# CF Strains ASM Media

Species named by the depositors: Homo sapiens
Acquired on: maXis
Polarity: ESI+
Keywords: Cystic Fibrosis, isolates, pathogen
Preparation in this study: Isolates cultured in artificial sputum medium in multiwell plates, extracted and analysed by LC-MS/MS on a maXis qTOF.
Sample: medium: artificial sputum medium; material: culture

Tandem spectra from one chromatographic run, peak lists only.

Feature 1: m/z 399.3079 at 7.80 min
ion 47.0466: 81,
ion 110.0786: 144,
ion 124.9953: 160,
ion 141.0151: 76,
ion 184.0724: 178,
ion 197.0835: 123,
ion 197.1254: 134,
ion 210.9892: 74,
ion 220.1001: 116,
ion 264.2732: 130,
ion 268.1783: 88,
ion 320.2758: 132,
ion 331.2434: 53,
ion 336.1529: 72,
ion 343.2311: 76,
ion 351.8843: 81,
ion 393.9793: 118,
ion 399.3105: 1000

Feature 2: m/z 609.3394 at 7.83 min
ion 95.0911: 94,
ion 138.9080: 97,
ion 158.0455: 66,
ion 197.0975: 88,
ion 229.1175: 72,
ion 252.1675: 69,
ion 263.1691: 79,
ion 303.1782: 79,
ion 317.1069: 66,
ion 321.2347: 152,
ion 328.3698: 87,
ion 351.2710: 91,
ion 377.2690: 75,
ion 379.0278: 87,
ion 459.2850: 68,
ion 576.3257: 79,
ion 587.3106: 84,
ion 609.3367: 1000

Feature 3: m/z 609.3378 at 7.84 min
ion 169.0463: 82,
ion 196.0996: 90,
ion 242.2849: 72,
ion 260.1721: 93,
ion 261.9000: 84,
ion 264.1631: 70,
ion 312.2543: 72,
ion 314.0733: 78,
ion 315.1310: 86,
ion 326.9699: 68,
ion 328.2076: 81,
ion 349.0707: 96,
ion 359.1629: 117,
ion 372.1587: 82,
ion 379.1669: 72,
ion 513.6158: 70,
ion 564.5889: 89,
ion 609.3383: 1000

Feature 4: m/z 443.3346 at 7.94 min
ion 95.0911: 145,
ion 102.0891: 159,
ion 103.0998: 143,
ion 182.9550: 116,
ion 202.1022: 139,
ion 259.0930: 134,
ion 267.9637: 114,
ion 283.2616: 143,
ion 299.0049: 114,
ion 301.2961: 192,
ion 312.9193: 123,
ion 321.2374: 116,
ion 335.1589: 125,
ion 337.9926: 132,
ion 341.3374: 141,
ion 441.2288: 121,
ion 441.2766: 123,
ion 443.3337: 1000

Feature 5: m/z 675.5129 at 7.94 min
ion 138.0613: 72,
ion 153.1314: 88,
ion 194.1284: 72,
ion 222.0006: 73,
ion 242.2790: 85,
ion 243.0965: 72,
ion 321.0948: 72,
ion 321.1804: 96,
ion 321.2404: 1000,
ion 322.2458: 195,
ion 322.9105: 79,
ion 324.2481: 78,
ion 350.2458: 104,
ion 377.2674: 385,
ion 378.2677: 199,
ion 393.2027: 83,
ion 442.1646: 76,
ion 578.5204: 96

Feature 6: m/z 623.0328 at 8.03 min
ion 200.9846: 279,
ion 206.9692: 419,
ion 214.9929: 271,
ion 248.9771: 332,
ion 288.9642: 367,
ion 291.9353: 319,
ion 310.3260: 271,
ion 352.9519: 310,
ion 377.2809: 284,
ion 378.2630: 349,
ion 393.9730: 485,
ion 477.9876: 271,
ion 540.0146: 838,
ion 541.0233: 362,
ion 542.0482: 279,
ion 558.0181: 493,
ion 620.4276: 266,
ion 623.0331: 1000

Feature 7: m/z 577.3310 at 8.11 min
ion 140.1150: 131,
ion 149.0121: 206,
ion 198.0029: 131,
ion 218.2110: 142,
ion 225.7423: 137,
ion 237.1180: 124,
ion 243.1276: 129,
ion 245.1963: 180,
ion 276.1341: 117,
ion 321.1804: 162,
ion 365.3304: 151,
ion 370.9676: 133,
ion 379.1706: 1000,
ion 379.2643: 133,
ion 380.1708: 317,
ion 407.2050: 550,
ion 519.2541: 124,
ion 575.4152: 211

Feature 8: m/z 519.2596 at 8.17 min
ion 102.0930: 84,
ion 147.1156: 78,
ion 155.0832: 88,
ion 164.9211: 75,
ion 222.1960: 78,
ion 235.1688: 92,
ion 242.2819: 96,
ion 251.1417: 71,
ion 307.1142: 118,
ion 343.3085: 80,
ion 345.2264: 85,
ion 363.1681: 100,
ion 364.1835: 102,
ion 433.9598: 77,
ion 481.1858: 69,
ion 501.3865: 75,
ion 517.0819: 117,
ion 519.2593: 1000

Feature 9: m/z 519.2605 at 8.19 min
ion 149.0582: 38,
ion 251.0405: 39,
ion 251.0768: 40,
ion 252.0493: 38,
ion 260.1628: 51,
ion 307.1581: 35,
ion 309.1471: 38,
ion 311.1671: 46,
ion 363.2314: 44,
ion 364.1738: 56,
ion 402.1496: 36,
ion 437.1546: 36,
ion 463.3757: 36,
ion 468.4818: 45,
ion 473.0709: 50,
ion 476.8703: 35,
ion 517.3738: 36,
ion 519.2597: 1000

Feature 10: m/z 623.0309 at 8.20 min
ion 117.0861: 191,
ion 135.0785: 166,
ion 248.9771: 174,
ion 269.9294: 183,
ion 279.2811: 171,
ion 324.1870: 186,
ion 329.2064: 186,
ion 391.9817: 186,
ion 413.9787: 177,
ion 415.9721: 220,
ion 416.9632: 177,
ion 477.9865: 500,
ion 478.9892: 297,
ion 498.2804: 180,
ion 519.2691: 237,
ion 540.0090: 1000,
ion 558.0146: 400,
ion 623.0322: 771

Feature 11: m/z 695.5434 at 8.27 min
ion 97.1001: 108,
ion 109.1047: 98,
ion 247.8332: 125,
ion 252.1548: 103,
ion 313.2706: 167,
ion 353.2698: 353,
ion 354.2679: 148,
ion 364.2819: 88,
ion 365.2640: 1000,
ion 365.3112: 116,
ion 366.2687: 96,
ion 367.2854: 183,
ion 409.3605: 91,
ion 551.5015: 260,
ion 552.5098: 106,
ion 553.5110: 132,
ion 587.9898: 106,
ion 691.4630: 93

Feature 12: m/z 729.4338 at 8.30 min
ion 119.0861: 147,
ion 120.9699: 147,
ion 173.1440: 145,
ion 181.1549: 159,
ion 184.0735: 1000,
ion 223.0914: 147,
ion 251.2337: 166,
ion 293.2063: 154,
ion 354.2220: 171,
ion 383.1835: 147,
ion 401.1965: 152,
ion 437.3215: 199,
ion 584.3845: 190,
ion 590.5211: 178,
ion 591.5295: 185,
ion 592.5510: 156,
ion 625.4421: 173,
ion 729.4376: 500

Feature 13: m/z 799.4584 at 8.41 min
ion 123.1200: 117,
ion 140.9585: 188,
ion 146.9807: 93,
ion 157.1198: 88,
ion 165.1281: 94,
ion 184.0728: 885,
ion 353.2662: 1000,
ion 353.3196: 105,
ion 354.2695: 134,
ion 355.2185: 89,
ion 406.9994: 96,
ion 439.2058: 88,
ion 466.3800: 97,
ion 471.2312: 181,
ion 541.1782: 96,
ion 549.4875: 93,
ion 659.6071: 129,
ion 661.6116: 156

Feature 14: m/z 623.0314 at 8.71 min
ion 93.0743: 192,
ion 175.1038: 201,
ion 177.0134: 186,
ion 262.0579: 195,
ion 264.2751: 504,
ion 265.2664: 204,
ion 267.9376: 183,
ion 282.2778: 327,
ion 351.9666: 375,
ion 393.9655: 348,
ion 403.1148: 204,
ion 477.9888: 273,
ion 516.2509: 183,
ion 540.0053: 687,
ion 541.0058: 270,
ion 558.0141: 192,
ion 604.5814: 183,
ion 623.0352: 1000

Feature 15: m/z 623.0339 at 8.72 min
ion 107.8770: 175,
ion 159.0769: 153,
ion 163.0045: 175,
ion 211.1221: 177,
ion 264.2693: 161,
ion 269.9326: 206,
ion 290.9375: 161,
ion 373.9636: 156,
ion 393.9611: 251,
ion 398.9587: 175,
ion 412.4717: 217,
ion 413.9795: 254,
ion 475.9878: 273,
ion 477.9937: 513,
ion 540.0082: 378,
ion 558.0099: 230,
ion 559.0278: 164,
ion 623.0323: 1000

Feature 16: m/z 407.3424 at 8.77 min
ion 93.0646: 139,
ion 95.0930: 136,
ion 96.0803: 111,
ion 107.0835: 139,
ion 121.0662: 125,
ion 125.0023: 139,
ion 126.0018: 116,
ion 145.0182: 141,
ion 158.9740: 107,
ion 183.0973: 109,
ion 183.1430: 109,
ion 184.0730: 495,
ion 195.0987: 134,
ion 233.9570: 132,
ion 264.2681: 280,
ion 266.2760: 139,
ion 348.2504: 159,
ion 407.3413: 1000

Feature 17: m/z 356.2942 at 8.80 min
ion 89.0398: 70,
ion 112.1088: 46,
ion 125.1352: 53,
ion 129.0682: 65,
ion 145.1115: 75,
ion 159.0676: 146,
ion 160.0738: 46,
ion 163.0754: 49,
ion 172.0778: 94,
ion 173.0835: 49,
ion 184.0722: 57,
ion 208.0971: 49,
ion 232.1180: 57,
ion 282.2750: 48,
ion 290.2864: 48,
ion 296.3292: 59,
ion 326.1579: 62,
ion 356.2939: 1000

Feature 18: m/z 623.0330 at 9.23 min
ion 184.0722: 338,
ion 185.0715: 146,
ion 236.1390: 165,
ion 264.2697: 324,
ion 298.2143: 151,
ion 371.9642: 185,
ion 415.9656: 253,
ion 473.7968: 173,
ion 475.9896: 224,
ion 477.9891: 219,
ion 490.0120: 144,
ion 540.0077: 1000,
ion 541.0087: 270,
ion 558.0137: 163,
ion 577.3517: 156,
ion 620.3820: 209,
ion 620.4315: 144,
ion 623.0322: 820

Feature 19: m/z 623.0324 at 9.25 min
ion 146.0206: 277,
ion 166.0898: 330,
ion 217.1109: 254,
ion 248.9140: 277,
ion 264.2700: 581,
ion 282.2761: 308,
ion 312.1562: 272,
ion 330.7912: 259,
ion 393.9712: 272,
ion 455.9859: 447,
ion 475.9925: 277,
ion 477.9837: 746,
ion 540.0072: 902,
ion 540.9881: 397,
ion 541.0436: 299,
ion 558.0128: 558,
ion 620.5950: 263,
ion 623.0304: 1000

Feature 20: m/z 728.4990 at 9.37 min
ion 117.0932: 178,
ion 175.1336: 140,
ion 184.0729: 1000,
ion 186.1209: 312,
ion 215.1447: 101,
ion 216.1458: 115,
ion 234.1776: 100,
ion 244.1651: 117,
ion 307.2837: 94,
ion 313.1973: 95,
ion 322.2145: 111,
ion 328.8315: 95,
ion 448.4487: 94,
ion 503.3053: 94,
ion 545.3626: 128,
ion 589.5180: 319,
ion 591.5287: 95,
ion 685.4321: 104

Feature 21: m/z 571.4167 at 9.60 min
ion 102.0888: 138,
ion 132.0983: 126,
ion 133.0854: 149,
ion 163.1108: 133,
ion 169.1211: 124,
ion 222.1385: 158,
ion 246.1927: 131,
ion 254.2706: 122,
ion 261.1378: 120,
ion 279.1242: 126,
ion 340.7345: 142,
ion 343.1090: 120,
ion 347.1432: 217,
ion 411.0832: 133,
ion 569.4211: 147,
ion 569.4637: 201,
ion 569.5349: 126,
ion 571.4137: 1000

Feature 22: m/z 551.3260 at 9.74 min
ion 95.0834: 59,
ion 149.1334: 50,
ion 185.0933: 67,
ion 191.0772: 61,
ion 195.0517: 58,
ion 225.1631: 53,
ion 228.1498: 51,
ion 236.1348: 50,
ion 264.2708: 107,
ion 265.2644: 78,
ion 295.7277: 64,
ion 377.2923: 61,
ion 395.3932: 54,
ion 421.1606: 54,
ion 434.1753: 66,
ion 516.5037: 58,
ion 549.5061: 52,
ion 551.3251: 1000

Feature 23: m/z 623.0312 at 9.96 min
ion 243.1369: 148,
ion 264.2686: 1000,
ion 265.2685: 156,
ion 282.2803: 200,
ion 288.1910: 160,
ion 289.9468: 140,
ion 292.9229: 194,
ion 393.9723: 196,
ion 395.3461: 136,
ion 475.9990: 266,
ion 477.9908: 150,
ion 540.0090: 234,
ion 541.0121: 158,
ion 558.0179: 492,
ion 619.5961: 186,
ion 620.3618: 176,
ion 620.5842: 190,
ion 623.0292: 748

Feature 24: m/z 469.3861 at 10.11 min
ion 123.1156: 91,
ion 141.1237: 73,
ion 195.1211: 84,
ion 225.0855: 64,
ion 225.1302: 95,
ion 231.9729: 61,
ion 241.2373: 58,
ion 262.8339: 62,
ion 270.2378: 132,
ion 284.8227: 62,
ion 354.3348: 79,
ion 368.3515: 72,
ion 453.1668: 62,
ion 466.8179: 67,
ion 467.3383: 106,
ion 467.3799: 75,
ion 467.4409: 62,
ion 469.3847: 1000

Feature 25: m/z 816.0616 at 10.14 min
ion 117.0902: 297,
ion 175.1325: 113,
ion 184.0737: 1000,
ion 185.0764: 195,
ion 186.1250: 178,
ion 215.1434: 168,
ion 215.1646: 110,
ion 233.1756: 236,
ion 260.1663: 135,
ion 360.7697: 97,
ion 577.5178: 104,
ion 737.4833: 93,
ion 778.5751: 97,
ion 796.4184: 119,
ion 797.4285: 94,
ion 813.6755: 164,
ion 814.5286: 149,
ion 816.0562: 124

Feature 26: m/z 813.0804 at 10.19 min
ion 117.0863: 202,
ion 157.1246: 267,
ion 175.1336: 469,
ion 184.0743: 1000,
ion 185.0770: 247,
ion 186.1227: 170,
ion 215.1423: 204,
ion 229.1537: 136,
ion 243.1335: 174,
ion 274.1850: 142,
ion 286.1780: 178,
ion 291.2180: 286,
ion 302.2098: 136,
ion 361.2645: 135,
ion 465.3457: 140,
ion 505.3424: 150,
ion 673.6049: 168,
ion 810.5952: 206

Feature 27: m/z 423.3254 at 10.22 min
ion 81.0332: 31,
ion 95.0747: 23,
ion 114.9639: 33,
ion 189.0789: 27,
ion 193.2068: 23,
ion 200.9814: 26,
ion 201.1674: 23,
ion 278.7791: 23,
ion 283.2829: 27,
ion 338.2258: 27,
ion 349.8248: 23,
ion 351.2339: 25,
ion 392.2623: 24,
ion 392.3132: 22,
ion 394.2748: 22,
ion 407.2943: 90,
ion 408.2968: 36,
ion 423.3259: 1000

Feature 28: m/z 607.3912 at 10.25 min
ion 95.0835: 114,
ion 99.0827: 125,
ion 109.1007: 114,
ion 138.0659: 111,
ion 157.0975: 113,
ion 242.2852: 107,
ion 265.2761: 144,
ion 282.3156: 137,
ion 349.2606: 136,
ion 439.2016: 313,
ion 475.7120: 120,
ion 495.2671: 1000,
ion 496.2729: 431,
ion 497.2832: 114,
ion 551.3307: 342,
ion 552.3279: 195,
ion 604.5852: 180,
ion 605.5478: 146

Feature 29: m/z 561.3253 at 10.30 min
ion 172.0316: 112,
ion 199.0305: 119,
ion 257.8463: 109,
ion 280.2581: 174,
ion 281.2966: 243,
ion 282.2796: 597,
ion 299.3035: 273,
ion 309.3243: 164,
ion 310.3102: 1000,
ion 327.3486: 175,
ion 357.1502: 119,
ion 368.2002: 124,
ion 380.2166: 117,
ion 502.3258: 117,
ion 515.3158: 144,
ion 559.3816: 352,
ion 559.5209: 187,
ion 561.3247: 582

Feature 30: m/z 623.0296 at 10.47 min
ion 98.9163: 108,
ion 198.0807: 112,
ion 249.2400: 131,
ion 264.2719: 838,
ion 265.2728: 108,
ion 310.3043: 125,
ion 311.3171: 121,
ion 354.1994: 131,
ion 373.4210: 112,
ion 406.3291: 129,
ion 421.2536: 125,
ion 586.6179: 121,
ion 619.3551: 164,
ion 619.4000: 202,
ion 620.3701: 235,
ion 620.4706: 146,
ion 621.4280: 229,
ion 623.0331: 1000

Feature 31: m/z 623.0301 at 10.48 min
ion 89.9952: 267,
ion 252.2610: 256,
ion 264.2688: 1000,
ion 265.2701: 398,
ion 282.2800: 664,
ion 331.9489: 260,
ion 340.3495: 260,
ion 413.9775: 384,
ion 415.9644: 291,
ion 475.9959: 291,
ion 477.9785: 360,
ion 540.0078: 973,
ion 540.9991: 287,
ion 558.0138: 346,
ion 619.3665: 294,
ion 619.4823: 304,
ion 621.4420: 277,
ion 623.0287: 727

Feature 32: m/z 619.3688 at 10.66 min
ion 63.9566: 189,
ion 87.0457: 255,
ion 205.0288: 239,
ion 251.2622: 180,
ion 264.2691: 717,
ion 265.9398: 208,
ion 313.3057: 186,
ion 321.0837: 251,
ion 354.9446: 351,
ion 413.9681: 432,
ion 455.9948: 286,
ion 475.9804: 214,
ion 477.9874: 230,
ion 511.2623: 202,
ion 540.0109: 391,
ion 563.3331: 220,
ion 616.5685: 217,
ion 619.3659: 1000

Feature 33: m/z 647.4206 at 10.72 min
ion 95.0850: 111,
ion 111.1153: 116,
ion 224.1614: 95,
ion 252.2641: 141,
ion 252.3091: 104,
ion 262.2559: 172,
ion 264.2678: 1000,
ion 265.2697: 149,
ion 278.2480: 95,
ion 282.2818: 278,
ion 291.2080: 92,
ion 313.2630: 90,
ion 336.1922: 87,
ion 546.1826: 89,
ion 585.4823: 107,
ion 612.7107: 94,
ion 645.4654: 142,
ion 647.4293: 320

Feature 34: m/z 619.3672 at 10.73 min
ion 97.1038: 216,
ion 249.0798: 182,
ion 264.2695: 588,
ion 265.2675: 266,
ion 283.2882: 177,
ion 301.2216: 179,
ion 311.9555: 367,
ion 362.2874: 168,
ion 441.1230: 177,
ion 455.9914: 266,
ion 477.9775: 202,
ion 540.0066: 350,
ion 540.9871: 199,
ion 573.3480: 244,
ion 603.0215: 174,
ion 616.5822: 255,
ion 617.4875: 308,
ion 619.3596: 1000

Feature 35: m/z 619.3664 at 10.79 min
ion 80.9527: 261,
ion 109.1067: 280,
ion 123.9971: 249,
ion 149.1284: 253,
ion 207.9710: 303,
ion 236.2093: 253,
ion 264.2692: 872,
ion 265.2738: 358,
ion 362.3031: 370,
ion 393.9623: 327,
ion 453.3949: 241,
ion 540.0020: 599,
ion 558.0063: 303,
ion 562.0364: 272,
ion 617.3901: 412,
ion 617.4341: 269,
ion 617.4849: 265,
ion 619.3620: 1000

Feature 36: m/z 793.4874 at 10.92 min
ion 95.0910: 67,
ion 177.1666: 54,
ion 186.1683: 55,
ion 225.0584: 50,
ion 248.0992: 59,
ion 253.2544: 58,
ion 258.1423: 52,
ion 260.0149: 51,
ion 260.1638: 1000,
ion 261.1695: 262,
ion 264.1017: 63,
ion 300.1983: 51,
ion 313.1808: 67,
ion 531.4641: 58,
ion 553.4096: 65,
ion 606.5421: 69,
ion 622.5425: 60,
ion 793.4894: 216

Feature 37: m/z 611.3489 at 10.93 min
ion 105.0772: 146,
ion 207.1180: 111,
ion 230.2084: 140,
ion 263.1955: 109,
ion 282.0419: 155,
ion 310.3076: 161,
ion 313.1813: 1000,
ion 314.1851: 260,
ion 315.1793: 109,
ion 339.0753: 119,
ion 355.0689: 182,
ion 359.2954: 105,
ion 390.2835: 138,
ion 451.2397: 109,
ion 468.8434: 142,
ion 553.3872: 638,
ion 554.3931: 352,
ion 609.3415: 293

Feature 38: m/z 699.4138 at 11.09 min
ion 115.0792: 28,
ion 117.0903: 27,
ion 120.9669: 28,
ion 218.9750: 26,
ion 223.0650: 29,
ion 264.2711: 28,
ion 265.1043: 26,
ion 289.0079: 26,
ion 557.0151: 26,
ion 589.3166: 29,
ion 598.3847: 28,
ion 645.3787: 41,
ion 678.5193: 36,
ion 686.8919: 26,
ion 689.5306: 28,
ion 697.4810: 44,
ion 697.5097: 25,
ion 699.4154: 1000

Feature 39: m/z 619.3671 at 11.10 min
ion 178.1258: 210,
ion 258.1721: 217,
ion 264.2699: 245,
ion 278.1359: 297,
ion 362.3026: 269,
ion 375.3294: 210,
ion 419.2819: 227,
ion 476.0032: 199,
ion 477.9793: 367,
ion 478.9994: 199,
ion 490.8488: 224,
ion 540.0046: 573,
ion 558.0224: 217,
ion 562.4328: 220,
ion 616.5927: 441,
ion 617.3940: 238,
ion 617.5388: 224,
ion 619.3680: 1000

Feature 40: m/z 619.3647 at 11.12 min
ion 105.9877: 151,
ion 108.0896: 182,
ion 203.0949: 189,
ion 211.0929: 153,
ion 237.2031: 194,
ion 240.2591: 159,
ion 242.2940: 143,
ion 252.2714: 151,
ion 264.2668: 340,
ion 295.2727: 151,
ion 356.2564: 169,
ion 362.3018: 235,
ion 364.9762: 146,
ion 415.9734: 223,
ion 446.3073: 164,
ion 540.0023: 217,
ion 574.3462: 251,
ion 619.3654: 1000

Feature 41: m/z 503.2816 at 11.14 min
ion 102.0286: 108,
ion 105.0770: 171,
ion 106.0737: 206,
ion 183.0729: 114,
ion 206.1231: 154,
ion 208.9094: 184,
ion 231.9695: 119,
ion 254.1123: 133,
ion 378.2383: 152,
ion 390.3140: 127,
ion 399.2377: 119,
ion 418.0408: 157,
ion 452.4217: 133,
ion 457.2753: 230,
ion 489.4004: 152,
ion 500.4772: 141,
ion 501.3128: 157,
ion 503.2817: 1000

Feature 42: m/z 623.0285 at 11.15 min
ion 137.1306: 687,
ion 210.9168: 458,
ion 264.2693: 573,
ion 265.2706: 695,
ion 282.2782: 672,
ion 289.1461: 450,
ion 312.2989: 443,
ion 313.1782: 534,
ion 371.1736: 511,
ion 415.9666: 641,
ion 477.9954: 779,
ion 478.0451: 458,
ion 515.3740: 496,
ion 540.0046: 794,
ion 545.6351: 473,
ion 619.3733: 893,
ion 620.3554: 443,
ion 621.3761: 1000

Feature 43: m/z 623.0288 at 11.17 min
ion 174.8852: 236,
ion 263.2638: 240,
ion 264.2690: 1000,
ion 282.2805: 355,
ion 283.2911: 236,
ion 291.1913: 193,
ion 309.9508: 216,
ion 311.2891: 196,
ion 311.9453: 209,
ion 336.9474: 203,
ion 352.9361: 209,
ion 395.9579: 294,
ion 455.9590: 196,
ion 477.9844: 324,
ion 540.0031: 385,
ion 620.3766: 355,
ion 621.4168: 341,
ion 623.0366: 250

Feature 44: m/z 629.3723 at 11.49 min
ion 99.0806: 90,
ion 107.0896: 95,
ion 109.0673: 72,
ion 131.0313: 79,
ion 181.0907: 85,
ion 223.1747: 78,
ion 251.1645: 80,
ion 268.9892: 77,
ion 317.2163: 107,
ion 366.3867: 85,
ion 373.2440: 68,
ion 387.2177: 85,
ion 407.1753: 68,
ion 585.3991: 89,
ion 627.3926: 77,
ion 627.4574: 70,
ion 627.5200: 72,
ion 629.3724: 1000

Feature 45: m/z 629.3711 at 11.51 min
ion 90.9747: 80,
ion 175.1351: 77,
ion 233.1731: 96,
ion 255.0608: 79,
ion 293.2031: 76,
ion 297.0928: 74,
ion 312.2721: 76,
ion 313.2626: 80,
ion 317.2054: 81,
ion 333.2650: 77,
ion 393.0168: 86,
ion 412.2249: 73,
ion 497.2744: 89,
ion 543.0613: 80,
ion 559.4939: 70,
ion 626.5516: 73,
ion 627.4774: 72,
ion 629.3728: 1000

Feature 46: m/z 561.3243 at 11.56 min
ion 163.9166: 150,
ion 181.0505: 132,
ion 228.8826: 141,
ion 252.2653: 275,
ion 262.2458: 220,
ion 264.2688: 1000,
ion 265.2707: 222,
ion 281.2971: 139,
ion 282.2798: 185,
ion 283.2844: 154,
ion 294.3033: 150,
ion 310.3116: 163,
ion 487.2872: 134,
ion 491.7822: 143,
ion 516.3355: 185,
ion 559.3785: 535,
ion 559.5168: 610,
ion 561.3244: 597

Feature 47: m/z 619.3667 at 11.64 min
ion 247.1644: 309,
ion 260.1597: 290,
ion 262.2480: 304,
ion 264.2715: 976,
ion 282.2756: 275,
ion 395.3145: 256,
ion 395.9669: 275,
ion 396.9604: 300,
ion 424.8364: 266,
ion 491.4398: 266,
ion 540.0173: 734,
ion 541.0630: 251,
ion 554.9908: 256,
ion 558.0154: 280,
ion 605.6038: 275,
ion 616.4335: 333,
ion 616.5834: 319,
ion 619.3624: 1000

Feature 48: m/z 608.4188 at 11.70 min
ion 87.0436: 190,
ion 135.0784: 89,
ion 246.2430: 133,
ion 264.2656: 144,
ion 269.0514: 83,
ion 277.2150: 103,
ion 283.2614: 84,
ion 291.1171: 84,
ion 311.0370: 83,
ion 353.0673: 86,
ion 361.2645: 93,
ion 389.9571: 103,
ion 429.4742: 96,
ion 588.3854: 89,
ion 605.3870: 132,
ion 606.4838: 86,
ion 606.5886: 139,
ion 608.4201: 1000

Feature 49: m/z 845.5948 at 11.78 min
ion 102.0247: 69,
ion 145.0866: 87,
ion 163.0984: 83,
ion 164.1384: 75,
ion 184.0724: 75,
ion 211.9721: 72,
ion 214.1541: 83,
ion 215.1618: 91,
ion 233.1187: 78,
ion 236.1301: 68,
ion 246.9266: 80,
ion 260.1636: 1000,
ion 261.1683: 257,
ion 447.3332: 77,
ion 608.4437: 82,
ion 609.4619: 80,
ion 654.9908: 97,
ion 843.5877: 69

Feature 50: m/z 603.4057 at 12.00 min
ion 96.9220: 113,
ion 137.9470: 124,
ion 141.1285: 111,
ion 177.1272: 150,
ion 188.0666: 154,
ion 205.0490: 115,
ion 233.1128: 143,
ion 263.1672: 107,
ion 427.2653: 126,
ion 438.2067: 115,
ion 455.1708: 139,
ion 457.2301: 124,
ion 458.3742: 150,
ion 473.3044: 217,
ion 535.2294: 120,
ion 551.3204: 133,
ion 601.3794: 111,
ion 603.4116: 1000

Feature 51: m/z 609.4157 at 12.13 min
ion 152.1093: 128,
ion 159.0689: 148,
ion 165.1097: 133,
ion 175.0296: 133,
ion 221.0797: 131,
ion 252.2617: 126,
ion 266.2799: 119,
ion 283.2607: 169,
ion 309.1740: 145,
ion 310.3005: 177,
ion 328.2358: 157,
ion 340.3601: 136,
ion 422.9849: 140,
ion 435.0112: 116,
ion 550.4789: 114,
ion 606.3796: 121,
ion 607.4080: 145,
ion 609.4193: 1000

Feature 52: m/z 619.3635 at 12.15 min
ion 105.0745: 397,
ion 213.1040: 306,
ion 242.2837: 340,
ion 248.9818: 287,
ion 264.2668: 311,
ion 270.9804: 254,
ion 271.1080: 278,
ion 310.3171: 321,
ion 354.2392: 263,
ion 477.9792: 321,
ion 487.3950: 321,
ion 503.4378: 268,
ion 573.3385: 273,
ion 613.2698: 273,
ion 616.5708: 292,
ion 617.5760: 273,
ion 617.6391: 258,
ion 619.3644: 1000

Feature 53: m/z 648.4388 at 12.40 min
ion 81.0315: 136,
ion 157.0999: 127,
ion 163.0426: 109,
ion 186.1224: 109,
ion 233.1703: 122,
ion 247.2454: 109,
ion 260.1658: 220,
ion 264.2671: 1000,
ion 265.2726: 147,
ion 282.2774: 152,
ion 288.1907: 125,
ion 475.3027: 180,
ion 489.3174: 116,
ion 535.3278: 125,
ion 591.3858: 127,
ion 646.5071: 131,
ion 646.6252: 214,
ion 648.4354: 125

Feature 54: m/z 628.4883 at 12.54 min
ion 80.9476: 158,
ion 85.1042: 101,
ion 202.0881: 132,
ion 213.1143: 91,
ion 225.1306: 125,
ion 242.2762: 94,
ion 243.2849: 111,
ion 265.2085: 87,
ion 340.2369: 125,
ion 440.2779: 92,
ion 454.3152: 105,
ion 503.2900: 109,
ion 543.0674: 109,
ion 555.7080: 129,
ion 559.3926: 118,
ion 560.4993: 1000,
ion 561.5047: 717,
ion 625.3133: 94

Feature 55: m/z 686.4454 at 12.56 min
ion 214.1600: 136,
ion 215.9674: 132,
ion 242.2758: 128,
ion 262.0547: 136,
ion 288.0896: 104,
ion 479.2389: 128,
ion 487.4945: 163,
ion 509.1212: 132,
ion 529.5692: 146,
ion 536.4946: 108,
ion 559.7256: 118,
ion 560.4998: 1000,
ion 560.6053: 110,
ion 561.5056: 510,
ion 562.5131: 181,
ion 564.6132: 114,
ion 683.4153: 114,
ion 684.5750: 106

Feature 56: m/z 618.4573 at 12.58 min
ion 80.9509: 108,
ion 124.0811: 113,
ion 129.0500: 104,
ion 243.9428: 99,
ion 245.0245: 104,
ion 247.2481: 109,
ion 264.2680: 114,
ion 273.1816: 109,
ion 282.2760: 106,
ion 283.2643: 103,
ion 291.2523: 113,
ion 448.2369: 98,
ion 540.0059: 98,
ion 560.5004: 1000,
ion 561.5015: 305,
ion 562.5034: 159,
ion 615.5813: 131,
ion 616.5817: 111

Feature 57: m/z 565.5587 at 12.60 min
ion 83.0860: 108,
ion 98.9915: 89,
ion 135.1189: 118,
ion 215.1906: 138,
ion 236.2346: 135,
ion 252.2700: 178,
ion 264.2680: 1000,
ion 264.3277: 135,
ion 265.2723: 116,
ion 266.2773: 100,
ion 282.2789: 353,
ion 283.2801: 180,
ion 299.3042: 92,
ion 300.2808: 87,
ion 310.3134: 105,
ion 562.3212: 89,
ion 562.3518: 129,
ion 562.5046: 196

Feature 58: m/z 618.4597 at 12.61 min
ion 109.0485: 99,
ion 109.1150: 85,
ion 125.9905: 100,
ion 216.9174: 103,
ion 231.0712: 82,
ion 257.2240: 96,
ion 282.2715: 89,
ion 287.9102: 80,
ion 338.3391: 103,
ion 340.3604: 77,
ion 403.9885: 91,
ion 461.7543: 88,
ion 490.2889: 76,
ion 560.5001: 1000,
ion 561.5018: 547,
ion 615.5768: 100,
ion 616.5355: 96,
ion 616.5797: 99

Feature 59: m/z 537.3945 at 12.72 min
ion 95.0752: 21,
ion 107.0867: 28,
ion 109.1043: 18,
ion 198.2236: 18,
ion 252.2670: 164,
ion 253.2667: 26,
ion 256.2596: 18,
ion 264.2682: 1000,
ion 265.2733: 171,
ion 266.2752: 23,
ion 281.2934: 25,
ion 282.2793: 163,
ion 283.2811: 70,
ion 284.2961: 29,
ion 299.3107: 21,
ion 369.2055: 25,
ion 520.5052: 38,
ion 537.3937: 638

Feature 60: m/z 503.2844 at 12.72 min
ion 136.0620: 87,
ion 163.9244: 94,
ion 184.0668: 102,
ion 205.0515: 89,
ion 260.9485: 129,
ion 285.2553: 89,
ion 334.1693: 99,
ion 392.2054: 99,
ion 399.2419: 154,
ion 411.2730: 86,
ion 445.2373: 89,
ion 457.2704: 311,
ion 458.2796: 126,
ion 458.3139: 92,
ion 500.4696: 120,
ion 500.5185: 95,
ion 501.3802: 102,
ion 503.2791: 1000
